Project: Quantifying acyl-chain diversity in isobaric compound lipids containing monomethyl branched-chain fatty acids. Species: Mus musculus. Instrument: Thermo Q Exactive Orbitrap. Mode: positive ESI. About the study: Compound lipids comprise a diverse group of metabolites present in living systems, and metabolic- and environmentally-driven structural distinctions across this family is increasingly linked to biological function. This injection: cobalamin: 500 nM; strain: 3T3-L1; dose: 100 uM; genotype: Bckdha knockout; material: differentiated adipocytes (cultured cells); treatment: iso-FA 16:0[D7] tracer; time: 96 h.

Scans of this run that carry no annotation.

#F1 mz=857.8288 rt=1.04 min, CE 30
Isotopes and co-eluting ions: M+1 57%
"786.9282","28"
"495.9083","27"
"489.9924","30"
"424.6704","29"
"92.0105","100"

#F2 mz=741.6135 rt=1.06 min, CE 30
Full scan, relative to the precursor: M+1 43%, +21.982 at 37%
"696.4050","3"
"394.6721","2"
"239.8995","3"
"184.0729","100"
"124.9997","3"
"103.0757","2"
"92.0107","5"
"86.0962","9"

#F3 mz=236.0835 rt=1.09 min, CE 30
"236.0832","100"
"172.1042","7"
"92.0117","16"
"88.9311","7"

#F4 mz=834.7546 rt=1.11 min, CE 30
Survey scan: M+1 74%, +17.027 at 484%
"637.3845","71"
"522.9515","72"
"197.8977","58"
"188.9163","57"
"184.0732","100"
"135.1162","70"
"88.9427","59"
"83.0853","65"

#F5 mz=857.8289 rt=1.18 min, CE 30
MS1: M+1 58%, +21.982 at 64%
"577.5094","43"
"345.1844","37"
"271.0236","43"
"151.1691","32"
"140.1680","33"
"133.9520","30"
"107.0068","31"
"92.0075","100"

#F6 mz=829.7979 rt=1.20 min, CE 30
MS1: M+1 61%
"558.5491","48"
"556.5270","58"
"549.4834","62"
"383.0093","39"
"253.2125","44"
"174.1640","41"
"109.1014","62"
"95.0856","58"
"92.0123","100"
"92.0064","57"
"85.1012","40"
"81.0698","65"
"71.0854","53"
"66.0201","38"

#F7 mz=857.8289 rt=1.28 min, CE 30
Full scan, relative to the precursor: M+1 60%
"584.5617","100"
"577.5144","98"
"558.5472","97"
"502.9048","37"
"243.0081","39"
"118.9819","32"
"98.0434","37"
"78.0183","31"
"71.9582","30"

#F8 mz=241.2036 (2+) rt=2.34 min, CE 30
"343.2662","10"
"342.2641","64"
"342.2216","3"
"241.2034","31"
"140.1432","9"
"123.1165","32"
"102.1272","3"
"95.0855","3"
"84.0805","5"
"81.0697","14"
"59.0685","2"
"58.0652","100"

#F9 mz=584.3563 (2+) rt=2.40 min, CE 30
"816.6584","11"
"385.1444","10"
"368.6137","10"
"292.9998","11"
"239.1472","10"
"189.7019","9"
"177.1121","13"
"169.8933","10"
"133.0853","53"
"92.0081","13"
"89.0593","100"
"87.0438","20"

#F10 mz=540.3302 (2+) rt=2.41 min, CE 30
"221.0953","11"
"200.9519","12"
"139.7424","11"
"134.1522","10"
"133.0857","69"
"111.0438","11"
"96.9925","9"
"92.0095","16"
"89.0596","100"
"87.6187","9"
"87.0438","26"
"78.3031","9"

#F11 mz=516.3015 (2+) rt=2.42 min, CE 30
"902.8552","12"
"791.4051","12"
"717.4254","13"
"499.2729","23"
"417.1138","12"
"392.6042","11"
"303.6382","10"
"160.1837","10"
"155.0705","17"
"154.7800","9"
"147.1017","12"
"133.0859","79"
"131.0700","14"
"111.0442","14"
"103.0753","19"
"99.0439","19"
"92.0123","13"
"92.0074","21"
"89.0597","100"
"87.0436","46"
"85.8610","8"
"77.4896","10"
"73.0283","13"

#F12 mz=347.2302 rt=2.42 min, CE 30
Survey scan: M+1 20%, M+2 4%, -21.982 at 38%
"149.9383","70"
"92.0102","79"
"80.9480","100"

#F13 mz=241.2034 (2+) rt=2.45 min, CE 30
"464.3736","2"
"343.2668","12"
"342.2626","70"
"241.2035","33"
"140.1431","11"
"124.1198","2"
"123.1165","34"
"102.1273","4"
"95.0850","3"
"84.0804","8"
"81.0698","14"
"58.0652","100"

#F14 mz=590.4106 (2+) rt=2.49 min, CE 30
"839.5213","9"
"768.2128","9"
"593.4831","8"
"544.5288","10"
"293.1655","8"
"194.0396","7"
"147.1015","28"
"133.0856","52"
"103.0753","23"
"102.6839","7"
"101.0594","12"
"92.0107","15"
"89.0595","100"
"87.0438","23"
"82.3541","7"
"81.7430","7"

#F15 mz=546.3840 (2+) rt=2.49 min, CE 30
"758.7904","12"
"555.0699","9"
"396.7023","8"
"296.6406","8"
"216.9224","32"
"214.4308","9"
"191.1276","11"
"158.9645","11"
"147.1015","26"
"133.0854","58"
"103.0751","42"
"101.0596","12"
"100.0893","7"
"89.0595","100"
"87.0439","22"

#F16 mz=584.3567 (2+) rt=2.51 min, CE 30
"1006.6442","9"
"887.1119","9"
"577.0090","8"
"508.9262","9"
"367.1416","9"
"281.4039","8"
"235.8878","7"
"189.8336","7"
"189.0839","7"
"179.3175","10"
"177.1122","17"
"175.0967","8"
"175.0132","8"
"161.8024","8"
"133.0859","68"
"111.0433","10"
"110.9529","6"
"110.3305","6"
"94.8705","7"
"93.3961","8"
"93.0252","6"
"92.6510","7"
"92.0098","13"
"89.0595","100"
"87.0438","19"
"84.3988","6"
"80.9036","6"

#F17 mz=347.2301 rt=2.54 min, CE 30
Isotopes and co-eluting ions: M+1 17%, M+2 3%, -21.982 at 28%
"347.2285","100"
"329.1756","3"
"178.8287","2"
"120.8739","2"
"91.0977","2"
"78.8729","2"
"63.0943","2"

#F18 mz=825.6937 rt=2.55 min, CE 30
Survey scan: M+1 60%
"825.6840","56"
"554.5760","46"
"424.8570","43"
"210.9584","46"
"92.0114","100"
"92.0067","52"
"89.0595","59"

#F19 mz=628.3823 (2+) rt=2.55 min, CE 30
"1234.8940","15"
"1140.2379","15"
"1074.2317","14"
"908.3836","11"
"799.8218","16"
"694.8510","16"
"305.0074","12"
"239.1492","13"
"233.4641","11"
"215.0692","11"
"200.2928","11"
"177.1122","16"
"133.0853","50"
"131.0344","11"
"126.8846","10"
"116.1018","11"
"111.0434","11"
"104.3175","11"
"89.0596","100"
"87.0439","25"

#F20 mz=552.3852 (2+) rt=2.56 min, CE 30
"465.7935","14"
"324.5713","14"
"302.8914","14"
"226.2856","14"
"191.1285","14"
"177.1119","23"
"147.1012","31"
"145.6782","15"
"133.0853","69"
"131.0719","12"
"129.5638","13"
"107.0956","13"
"103.0752","28"
"101.0594","27"
"92.0103","24"
"89.0597","100"
"88.7284","14"
"87.0439","32"
"79.6814","13"

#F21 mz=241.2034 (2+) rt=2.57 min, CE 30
"464.3739","2"
"343.2664","10"
"342.2642","68"
"241.2036","34"
"151.0725","4"
"140.1431","11"
"124.1198","2"
"123.1165","36"
"102.1275","8"
"95.0852","2"
"84.0806","7"
"81.0698","16"
"67.0541","2"
"59.0685","2"
"58.0653","100"

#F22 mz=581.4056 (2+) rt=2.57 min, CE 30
"1057.8059","12"
"828.6959","12"
"271.8676","11"
"200.4895","9"
"191.1283","16"
"177.1121","16"
"162.9599","10"
"147.1017","21"
"133.0857","62"
"131.0520","8"
"122.2433","9"
"120.4164","9"
"103.0752","27"
"101.0597","17"
"92.5783","9"
"92.0111","22"
"89.0595","100"
"87.0439","24"
"82.3099","11"

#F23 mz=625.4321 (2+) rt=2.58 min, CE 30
"1172.3103","20"
"446.6101","18"
"305.3077","18"
"303.1163","18"
"226.9501","77"
"216.9217","68"
"191.1284","22"
"177.1119","32"
"175.0194","17"
"159.7423","18"
"158.9638","35"
"147.1024","23"
"133.0863","49"
"108.7335","18"
"103.0753","22"
"101.0594","18"
"92.0130","23"
"92.0067","20"
"90.9762","23"
"89.0596","100"
"87.0438","30"

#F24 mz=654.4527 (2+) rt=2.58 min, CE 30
"952.3536","30"
"702.8651","28"
"613.4291","25"
"562.9818","28"
"456.1664","25"
"199.0675","22"
"147.1017","42"
"138.6680","23"
"133.0859","100"
"126.4312","22"
"113.2471","24"
"103.0749","50"
"101.0598","25"
"92.0082","45"
"90.4338","22"

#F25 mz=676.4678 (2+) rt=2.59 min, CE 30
"1348.5509","20"
"1348.1990","21"
"1030.8008","19"
"911.5104","18"
"638.3278","20"
"454.8578","16"
"440.4221","17"
"388.7303","17"
"226.9538","17"
"177.1121","23"
"174.1949","18"
"167.7156","16"
"144.1209","15"
"133.0853","100"
"103.0752","35"
"101.0598","43"

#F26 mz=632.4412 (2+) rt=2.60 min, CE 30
"995.1356","10"
"903.0616","11"
"746.9778","10"
"746.8566","10"
"491.7541","9"
"372.8302","10"
"335.6471","9"
"272.7765","9"
"271.2666","10"
"264.3001","9"
"248.3450","9"
"217.2363","10"
"214.6309","9"
"191.1273","11"
"184.2035","10"
"177.1119","15"
"174.8989","8"
"167.7681","9"
"147.1014","39"
"133.0853","67"
"129.0916","10"
"103.0752","19"
"101.0598","23"
"92.0104","9"
"89.0594","100"

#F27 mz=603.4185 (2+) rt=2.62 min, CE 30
"1072.6759","12"
"787.8306","11"
"643.3243","11"
"395.9987","9"
"378.2065","9"
"361.4041","10"
"327.7739","9"
"209.1494","10"
"191.1273","17"
"177.1120","23"
"174.2056","10"
"147.1009","22"
"145.1216","10"
"136.1987","9"
"133.0856","79"
"129.0903","12"
"118.9698","12"
"112.7056","9"
"109.4139","10"
"103.0816","9"
"103.0752","29"
"101.0594","18"
"92.0102","14"
"89.0595","100"
"87.0438","44"

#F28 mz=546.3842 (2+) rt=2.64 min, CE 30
"1008.0516","6"
"331.6516","5"
"275.7914","6"
"226.9519","6"
"216.9226","15"
"205.1433","6"
"191.1288","6"
"189.1751","6"
"158.9637","5"
"147.1009","35"
"133.0852","48"
"103.0753","44"
"101.0954","5"
"101.0597","18"
"92.0083","12"
"90.9762","7"
"89.0594","100"
"87.0438","16"
"80.9478","9"

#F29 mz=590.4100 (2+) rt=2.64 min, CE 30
"470.6006","6"
"379.8170","7"
"191.1275","7"
"185.3721","6"
"177.1121","15"
"162.9472","6"
"148.4759","6"
"147.1014","29"
"143.6453","6"
"137.2557","5"
"133.0856","64"
"128.5596","6"
"115.0760","6"
"103.5757","6"
"103.0751","23"
"101.0597","16"
"92.0081","8"
"89.9678","7"
"89.0597","100"
"87.0438","22"
"85.3083","5"

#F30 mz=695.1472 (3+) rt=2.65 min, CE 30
"1326.5482","17"
"959.6033","18"
"822.9012","17"
"483.5760","13"
"355.6232","12"
"283.3493","11"
"235.1529","26"
"232.9234","10"
"226.9516","17"
"225.6254","9"
"221.1373","20"
"205.1428","22"
"203.1638","21"
"191.1264","67"
"189.1483","28"
"177.1118","100"
"163.2970","9"
"161.1161","23"
"159.1369","18"
"147.1008","59"
"146.1254","8"
"145.1309","10"
"145.1222","66"
"145.0851","11"

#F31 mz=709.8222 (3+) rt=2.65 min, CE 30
"1814.2937","21"
"1736.0060","19"
"643.1084","17"
"482.9302","14"
"390.0137","15"
"383.2583","13"
"345.9605","13"
"280.5486","13"
"249.1674","19"
"235.1530","27"
"221.1375","26"
"205.1433","24"
"203.1637","25"
"191.1268","84"
"189.1472","33"
"177.1120","100"
"175.1324","16"
"175.0963","11"
"173.1173","11"
"172.9088","9"
"161.1163","11"
"159.1375","32"
"153.1015","11"
"147.1012","79"

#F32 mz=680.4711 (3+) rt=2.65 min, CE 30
"1600.3309","15"
"345.8815","10"
"271.1337","10"
"235.1528","29"
"221.1389","13"
"206.8892","10"
"205.1429","27"
"203.1636","13"
"191.1268","69"
"189.1480","26"
"177.1116","100"
"175.0943","12"
"173.1168","14"
"161.1161","23"
"159.1369","20"
"148.1036","8"
"147.1009","62"
"145.1212","52"
"145.0847","16"
"143.9930","10"

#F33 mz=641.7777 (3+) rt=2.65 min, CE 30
"1307.2328","7"
"1171.0017","8"
"987.6910","6"
"829.4882","6"
"695.9995","6"
"415.5327","5"
"370.6900","5"
"283.1761","5"
"279.1743","5"
"276.5075","6"
"249.1674","6"
"235.1528","7"
"221.1371","7"
"205.1428","12"
"203.1636","7"
"191.1270","31"
"189.1471","12"
"178.1150","6"
"177.1116","45"
"175.0962","8"
"173.1169","6"
"161.1177","5"
"159.1369","6"
"147.1011","34"
"145.1218","23"
"143.1057","5"
"134.0889","5"
"133.0856","100"

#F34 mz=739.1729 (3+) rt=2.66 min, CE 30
"2096.9924","16"
"1825.8608","16"
"1175.3995","16"
"1136.2078","13"
"759.8651","15"
"293.1945","14"
"261.6051","12"
"235.1528","14"
"221.1373","12"
"219.1228","12"
"205.1422","18"
"203.1629","14"
"191.1265","52"
"189.1479","29"
"177.1119","100"
"175.1326","11"
"175.0964","14"
"173.1160","14"
"166.1265","9"
"161.1162","14"
"159.1368","25"

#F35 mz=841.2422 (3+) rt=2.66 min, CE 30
"2262.7148","39"
"864.3025","31"
"794.5861","29"
"552.8287","27"
"284.9658","20"
"268.5978","22"
"254.1694","19"
"203.1640","25"
"193.4143","17"
"191.1265","54"
"189.1478","39"
"178.1137","16"
"177.1111","100"
"176.8709","18"

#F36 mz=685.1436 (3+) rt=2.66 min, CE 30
"1675.1425","13"
"1514.0381","12"
"1128.6915","12"
"720.1895","10"
"693.9111","11"
"621.2103","11"
"416.1769","9"
"357.9758","8"
"293.1944","14"
"279.1796","14"
"265.1641","10"
"249.1691","12"
"235.1528","31"
"221.1371","14"
"205.1428","23"
"203.1638","22"
"191.1272","65"
"189.1476","42"
"187.1318","8"
"177.1116","100"
"175.1324","8"
"175.0945","9"
"173.1169","13"
"161.1168","20"
"159.1368","36"
"147.1013","89"
"145.1221","81"
"143.1055","9"

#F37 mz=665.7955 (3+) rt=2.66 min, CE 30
"1386.1705","10"
"696.5306","10"
"639.9039","10"
"605.3838","8"
"598.1173","9"
"569.8344","10"
"514.3532","10"
"355.0883","8"
"341.2137","8"
"294.2549","9"
"279.1813","8"
"249.1694","17"
"235.1530","23"
"221.1370","13"
"205.1423","22"
"203.1637","19"
"191.1271","63"
"189.1473","29"
"178.1154","8"
"177.1116","100"
"175.1307","11"
"175.0953","8"
"173.1170","15"
"161.1163","19"
"159.1369","24"
"147.1015","65"
"145.1218","63"
"145.0854","10"

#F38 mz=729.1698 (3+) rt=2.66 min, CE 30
"1726.4412","13"
"463.6976","10"
"326.5505","9"
"249.1677","19"
"238.0569","9"
"235.1542","21"
"221.1371","12"
"216.2408","7"
"214.8087","8"
"209.1396","8"
"205.1429","18"
"203.1638","25"
"191.1269","69"
"189.1483","27"
"189.1113","10"
"177.1114","100"
"175.1328","9"
"173.1162","16"
"171.1030","8"
"166.2319","6"
"161.1169","21"
"160.1084","8"
"159.5233","6"
"159.1370","23"
"154.9973","6"

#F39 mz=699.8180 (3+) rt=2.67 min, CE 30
"556.4339","13"
"505.1513","12"
"385.2340","10"
"381.2475","10"
"323.2061","11"
"315.1748","9"
"293.1944","12"
"279.1799","12"
"278.7068","8"
"254.7952","9"
"249.1693","12"
"235.1526","26"
"221.1376","12"
"219.1590","9"
"209.1371","9"
"205.1420","26"
"203.1637","25"
"191.1266","67"
"189.1473","38"
"189.1134","7"
"187.1327","10"
"177.1116","100"
"175.0962","8"
"173.1168","7"
"161.1170","15"
"159.1369","34"
"147.1015","75"
"145.1222","68"

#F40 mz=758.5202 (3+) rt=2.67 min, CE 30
"2049.2825","18"
"2039.7415","19"
"1895.1851","18"
"1725.3638","18"
"697.0507","17"
"502.9847","13"
"423.1730","14"
"408.1356","13"
"249.1691","18"
"235.1526","14"
"219.1561","10"
"205.1429","30"
"203.1627","29"
"192.1310","16"
"191.1265","87"
"189.1491","31"
"189.1111","10"
"177.1116","100"
"175.1315","10"
"173.1161","15"
"161.1171","13"
"159.1369","34"
"156.2426","8"

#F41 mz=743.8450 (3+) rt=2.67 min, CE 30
"2144.8821","19"
"1393.9365","15"
"1073.3254","16"
"1003.0927","16"
"309.3934","12"
"293.1950","18"
"279.1816","14"
"235.1717","11"
"235.1526","23"
"221.1375","20"
"205.1419","21"
"203.1637","37"
"194.4377","9"
"191.1264","52"
"189.1472","39"
"182.1226","10"
"177.1115","100"
"173.1170","17"
"171.7096","8"
"161.1154","19"
"159.1370","39"
"156.2323","9"
"155.5561","9"

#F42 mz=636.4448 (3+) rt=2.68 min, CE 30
"1733.6190","5"
"1725.5629","5"
"1445.7799","5"
"1138.2438","4"
"754.9017","4"
"337.2230","4"
"293.1961","4"
"279.1778","5"
"249.1690","5"
"235.1529","12"
"221.1371","7"
"205.1431","9"
"203.1636","13"
"191.1269","25"
"189.1474","16"
"177.1115","42"
"175.0963","5"
"173.1159","7"
"161.1169","7"
"159.1377","15"
"147.1013","37"
"145.1221","36"
"145.0848","5"
"134.0883","5"
"133.0856","100"
"131.1060","7"
"131.0878","4"
"131.0693","5"

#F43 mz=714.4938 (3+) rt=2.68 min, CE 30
"1932.9664","15"
"1620.1880","20"
"990.6432","14"
"696.4513","13"
"531.7610","12"
"515.3437","12"
"460.1379","11"
"258.8326","9"
"249.1689","21"
"236.1564","10"
"235.1529","34"
"228.2853","10"
"221.1375","23"
"205.1422","32"
"203.1636","28"
"191.1271","83"
"189.1473","46"
"189.1115","12"
"178.1156","12"
"177.1118","99"
"175.1318","16"
"175.0952","11"
"173.1160","18"
"165.8242","8"
"161.1169","26"
"159.1371","30"
"153.1001","8"
"147.1009","100"

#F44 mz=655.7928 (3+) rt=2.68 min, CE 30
"1897.4474","10"
"1500.1326","11"
"744.5472","10"
"736.8212","9"
"482.6376","8"
"478.6823","9"
"376.3863","8"
"366.8918","8"
"337.2224","9"
"279.1796","11"
"251.1849","8"
"249.1692","26"
"242.6763","11"
"239.1462","9"
"235.1532","26"
"221.1384","16"
"205.1420","26"
"203.1637","26"
"191.1270","74"
"189.1472","33"
"177.1115","100"
"175.1318","16"
"175.0963","12"
"173.1161","16"
"161.1169","16"
"159.1372","46"
"147.1009","99"
"145.1223","69"

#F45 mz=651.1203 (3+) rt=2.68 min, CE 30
"1846.2100","13"
"332.4729","10"
"253.1633","10"
"249.1679","19"
"238.4758","7"
"235.1531","21"
"231.6876","7"
"221.1386","10"
"219.1566","10"
"205.1421","23"
"203.1636","29"
"192.1311","13"
"191.1269","88"
"190.4251","8"
"189.1468","43"
"182.1217","8"
"180.8419","7"
"177.1117","100"
"175.1283","8"
"175.0964","7"
"173.1162","15"
"171.3763","7"
"164.7731","7"
"161.1162","15"
"159.1372","43"
"147.1008","85"
"145.1217","71"
"134.0888","12"

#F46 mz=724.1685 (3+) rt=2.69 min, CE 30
"1755.6547","13"
"1193.5361","11"
"994.8746","10"
"819.2303","10"
"763.5015","11"
"679.0050","9"
"337.2221","10"
"258.9431","8"
"251.1826","7"
"249.1694","17"
"235.1527","27"
"226.0084","6"
"221.1374","17"
"219.1581","9"
"215.4214","7"
"205.1420","23"
"203.1638","34"
"197.4053","6"
"192.1301","9"
"191.1268","77"
"189.1479","47"
"188.4520","6"
"177.1117","100"
"175.1326","8"
"175.0954","12"
"173.1160","14"
"161.1162","20"
"159.1371","51"

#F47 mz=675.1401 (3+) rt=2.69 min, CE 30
"1217.2062","8"
"836.5671","8"
"517.5546","7"
"484.3422","7"
"395.2629","8"
"293.1964","10"
"279.1791","10"
"263.1851","9"
"249.1692","16"
"235.1527","31"
"221.1371","15"
"205.1424","33"
"204.1672","7"
"203.1643","43"
"191.1267","77"
"189.1483","43"
"178.1144","9"
"177.1118","100"
"175.1319","11"
"175.0954","14"
"173.1167","17"
"161.1166","30"
"159.1374","57"
"148.1050","7"
"147.1013","98"
"145.1223","76"
"145.0848","7"
"143.1064","9"

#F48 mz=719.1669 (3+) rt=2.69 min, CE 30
"697.7667","9"
"485.4164","7"
"484.5606","9"
"470.3344","8"
"431.7163","7"
"430.9299","6"
"323.2052","6"
"297.1909","8"
"293.1947","7"
"279.1778","7"
"265.1629","6"
"263.1859","7"
"249.1707","16"
"239.1492","8"
"235.1530","27"
"221.1388","18"
"219.1584","10"
"205.1431","25"
"203.1640","26"
"191.1275","65"
"189.1475","37"
"189.1124","8"
"177.1120","100"
"175.1319","12"
"175.0963","10"
"173.1171","14"
"161.1170","17"
"159.1378","44"

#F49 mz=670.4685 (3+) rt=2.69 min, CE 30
"499.6305","10"
"469.7028","9"
"460.1843","8"
"395.2637","10"
"381.2491","12"
"352.2350","8"
"351.2340","9"
"279.1798","10"
"249.1690","21"
"235.1530","27"
"221.1382","17"
"205.1430","21"
"203.1637","23"
"191.1269","71"
"190.1515","9"
"189.1472","38"
"189.1122","10"
"178.1144","9"
"177.1122","100"
"175.1326","12"
"173.1161","13"
"161.1169","12"
"159.1374","49"
"148.1042","10"
"147.1012","82"
"145.1223","73"
"145.0853","10"
"143.1056","9"

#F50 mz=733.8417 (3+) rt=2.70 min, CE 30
"1828.6682","14"
"1183.6649","11"
"1073.9791","12"
"655.1075","10"
"612.4669","11"
"573.7100","10"
"524.9199","10"
"407.5870","11"
"323.2047","13"
"249.1680","21"
"241.1702","8"
"235.1517","8"
"219.1605","8"
"205.1422","30"
"203.1636","31"
"191.1271","90"
"189.1480","43"
"177.1116","100"
"175.1317","16"
"175.0955","7"
"173.1159","13"
"164.1613","6"
"162.1077","9"
"161.1162","27"
"159.1373","52"

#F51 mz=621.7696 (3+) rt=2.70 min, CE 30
"323.2053","4"
"291.5286","4"
"249.1687","6"
"235.1542","9"
"232.4353","3"
"228.3199","4"
"221.1385","6"
"219.1576","4"
"205.1420","8"
"203.1637","12"
"191.1275","32"
"189.1474","17"
"189.1136","4"
"186.8309","3"
"177.1116","47"
"175.1334","5"
"175.1015","3"
"161.1171","8"
"159.1377","22"
"147.1013","40"
"145.1223","29"
"145.0855","6"
"134.0883","6"
"133.0856","100"
"131.1063","10"
"131.0871","3"
"131.0697","7"
"129.0902","13"
